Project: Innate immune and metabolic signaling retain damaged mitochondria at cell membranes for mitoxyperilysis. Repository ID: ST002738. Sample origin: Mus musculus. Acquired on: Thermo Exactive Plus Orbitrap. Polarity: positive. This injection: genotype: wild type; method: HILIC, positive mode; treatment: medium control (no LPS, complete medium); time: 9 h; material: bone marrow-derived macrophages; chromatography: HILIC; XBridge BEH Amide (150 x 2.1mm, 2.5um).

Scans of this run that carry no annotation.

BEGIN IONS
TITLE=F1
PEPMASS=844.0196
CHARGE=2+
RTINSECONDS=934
186.995 100
268.998 60
104.992 49
187.999 22
270.001 22
105.996 5
END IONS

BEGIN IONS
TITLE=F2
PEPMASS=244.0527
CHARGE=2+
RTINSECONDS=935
162.050 100
END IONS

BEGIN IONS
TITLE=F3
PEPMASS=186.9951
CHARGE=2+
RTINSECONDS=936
104.992 100
END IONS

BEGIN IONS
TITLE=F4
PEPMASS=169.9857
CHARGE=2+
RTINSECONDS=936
169.986 100
111.092 1
187.996 1
139.639 1
END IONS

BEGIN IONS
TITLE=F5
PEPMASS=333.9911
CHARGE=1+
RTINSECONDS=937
169.986 100
END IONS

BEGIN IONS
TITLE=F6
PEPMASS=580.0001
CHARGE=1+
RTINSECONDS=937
169.986 100
251.988 21
104.992 3
END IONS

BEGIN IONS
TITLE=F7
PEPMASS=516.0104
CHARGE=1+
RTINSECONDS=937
104.992 100
186.995 57
187.999 27
105.996 19
END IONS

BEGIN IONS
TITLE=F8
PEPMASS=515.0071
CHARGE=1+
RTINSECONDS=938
104.992 100
186.995 69
268.998 4
END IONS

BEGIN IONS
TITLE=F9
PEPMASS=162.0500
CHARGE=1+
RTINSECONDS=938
162.050 100
91.622 2
END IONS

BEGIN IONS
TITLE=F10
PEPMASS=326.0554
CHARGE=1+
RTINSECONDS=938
162.050 100
END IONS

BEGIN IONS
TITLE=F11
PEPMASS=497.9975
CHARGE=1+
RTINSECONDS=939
169.986 100
251.989 6
104.992 3
END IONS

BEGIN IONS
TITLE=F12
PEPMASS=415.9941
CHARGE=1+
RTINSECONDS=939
169.986 100
251.989 3
END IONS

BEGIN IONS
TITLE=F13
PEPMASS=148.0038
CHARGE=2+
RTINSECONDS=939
148.004 100
130.977 4
91.623 1
112.308 1
72.764 1
162.367 1
56.162 1
128.582 1
91.660 1
140.064 1
50.875 1
114.486 1
51.252 1
END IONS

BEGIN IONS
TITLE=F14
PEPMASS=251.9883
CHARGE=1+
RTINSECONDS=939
169.986 100
END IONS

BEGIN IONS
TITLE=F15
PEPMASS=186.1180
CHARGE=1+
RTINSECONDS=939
186.118 100
159.969 1
74.064 1
73.095 1
END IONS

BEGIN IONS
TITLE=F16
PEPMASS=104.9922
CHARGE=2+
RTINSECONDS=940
98.114 100
97.332 88
91.948 86
75.743 84
57.359 78
72.812 76
57.770 76
53.557 65
62.977 64
END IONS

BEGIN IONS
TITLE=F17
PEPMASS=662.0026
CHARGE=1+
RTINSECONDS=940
169.986 100
251.989 33
333.991 5
104.992 4
186.995 4
END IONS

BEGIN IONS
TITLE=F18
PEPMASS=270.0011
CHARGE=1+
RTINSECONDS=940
104.992 100
105.996 47
END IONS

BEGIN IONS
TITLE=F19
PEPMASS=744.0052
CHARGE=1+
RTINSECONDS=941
169.986 100
251.989 52
333.991 14
186.995 7
104.992 5
END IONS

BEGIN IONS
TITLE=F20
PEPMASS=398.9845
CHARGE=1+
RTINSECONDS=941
169.986 100
END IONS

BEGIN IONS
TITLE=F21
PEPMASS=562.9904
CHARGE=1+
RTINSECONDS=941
169.986 100
316.982 23
END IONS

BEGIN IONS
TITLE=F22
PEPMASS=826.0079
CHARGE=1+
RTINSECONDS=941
169.986 100
251.988 63
333.991 27
186.995 10
104.992 7
268.998 5
END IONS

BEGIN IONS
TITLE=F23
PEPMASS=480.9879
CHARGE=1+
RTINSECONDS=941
169.986 100
316.982 13
END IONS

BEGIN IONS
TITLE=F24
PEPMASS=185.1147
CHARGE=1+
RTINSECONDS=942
185.115 100
182.882 1
82.921 1
175.857 1
140.026 1
161.071 1
65.940 1
64.969 1
62.987 1
END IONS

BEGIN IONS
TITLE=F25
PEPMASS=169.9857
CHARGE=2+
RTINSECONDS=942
169.986 100
111.092 1
91.621 1
114.200 1
118.172 1
80.114 1
96.867 1
62.756 1
131.915 1
61.806 1
52.204 1
50.390 1
51.194 1
END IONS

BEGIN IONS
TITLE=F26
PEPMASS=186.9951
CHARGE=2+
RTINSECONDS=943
104.992 100
END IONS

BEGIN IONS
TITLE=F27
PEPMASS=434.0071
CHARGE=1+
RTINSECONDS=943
104.992 100
105.996 24
186.995 16
187.999 11
END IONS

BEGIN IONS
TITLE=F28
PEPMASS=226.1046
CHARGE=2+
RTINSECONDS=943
167.032 100
185.115 48
107.010 15
100.112 3
118.995 3
END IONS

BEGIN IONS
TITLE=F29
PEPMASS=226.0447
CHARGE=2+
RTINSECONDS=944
226.045 100
167.032 44
185.115 26
107.011 6
118.995 4
100.112 3
END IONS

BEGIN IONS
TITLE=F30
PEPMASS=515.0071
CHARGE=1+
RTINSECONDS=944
104.992 100
186.995 69
268.998 4
END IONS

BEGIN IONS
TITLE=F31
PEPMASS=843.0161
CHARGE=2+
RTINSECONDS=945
186.995 100
268.998 65
104.992 43
END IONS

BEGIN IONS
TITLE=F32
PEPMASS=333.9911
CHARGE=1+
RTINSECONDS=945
169.986 100
END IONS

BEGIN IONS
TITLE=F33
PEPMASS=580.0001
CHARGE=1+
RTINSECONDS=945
169.986 100
251.989 21
104.992 3
END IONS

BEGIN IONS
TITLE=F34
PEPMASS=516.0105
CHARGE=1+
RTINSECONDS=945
104.992 100
186.995 56
187.999 29
105.996 20
270.002 3
END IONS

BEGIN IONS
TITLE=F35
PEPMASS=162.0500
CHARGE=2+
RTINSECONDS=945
162.050 100
91.622 4
184.985 1
115.503 1
60.558 1
62.687 1
136.281 1
END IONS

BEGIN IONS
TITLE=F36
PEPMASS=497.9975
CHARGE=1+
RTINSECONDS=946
169.986 100
251.989 6
104.992 3
END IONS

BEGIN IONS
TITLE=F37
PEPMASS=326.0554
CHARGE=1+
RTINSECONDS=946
162.050 100
END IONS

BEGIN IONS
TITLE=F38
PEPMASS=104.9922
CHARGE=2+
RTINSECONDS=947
110.279 100
86.257 94
74.512 85
75.472 83
94.270 82
54.851 82
80.216 82
55.962 78
82.048 78
52.711 69
END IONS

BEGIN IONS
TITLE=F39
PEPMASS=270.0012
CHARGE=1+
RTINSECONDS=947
104.992 100
105.996 50
END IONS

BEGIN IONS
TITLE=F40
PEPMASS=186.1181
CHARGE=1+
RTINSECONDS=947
186.118 100
81.096 1
50.901 1
78.966 1
END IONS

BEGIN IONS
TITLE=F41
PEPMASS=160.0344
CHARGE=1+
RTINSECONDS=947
160.035 100
91.622 1
END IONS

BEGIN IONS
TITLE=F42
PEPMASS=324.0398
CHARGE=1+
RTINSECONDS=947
160.035 100
END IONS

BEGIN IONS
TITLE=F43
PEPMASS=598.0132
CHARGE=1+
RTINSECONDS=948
104.992 100
186.995 82
187.999 31
105.996 16
268.998 9
270.001 7
END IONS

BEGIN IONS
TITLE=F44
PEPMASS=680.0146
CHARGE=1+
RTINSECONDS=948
186.995 100
104.992 65
187.999 33
268.998 27
270.001 15
105.996 9
END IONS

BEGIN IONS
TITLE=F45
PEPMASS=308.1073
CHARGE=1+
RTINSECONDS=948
167.032 100
226.045 27
226.105 14
107.010 4
END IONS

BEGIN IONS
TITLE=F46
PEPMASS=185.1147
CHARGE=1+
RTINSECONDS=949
185.115 100
145.870 1
108.883 1
133.944 1
END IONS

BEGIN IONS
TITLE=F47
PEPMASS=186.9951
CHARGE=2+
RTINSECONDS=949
104.992 100
END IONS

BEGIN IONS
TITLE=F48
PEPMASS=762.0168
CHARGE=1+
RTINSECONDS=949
186.995 100
104.992 67
268.998 38
187.999 27
270.001 16
105.996 7
END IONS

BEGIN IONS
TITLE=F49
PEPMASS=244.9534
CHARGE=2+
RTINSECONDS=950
80.948 100
104.992 47
END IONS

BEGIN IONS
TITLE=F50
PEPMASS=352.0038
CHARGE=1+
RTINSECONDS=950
104.992 100
105.996 34
187.999 8
186.995 8
END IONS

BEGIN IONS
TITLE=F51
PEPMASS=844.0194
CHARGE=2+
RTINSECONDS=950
186.995 100
268.998 61
104.992 51
187.999 22
270.001 21
105.996 5
END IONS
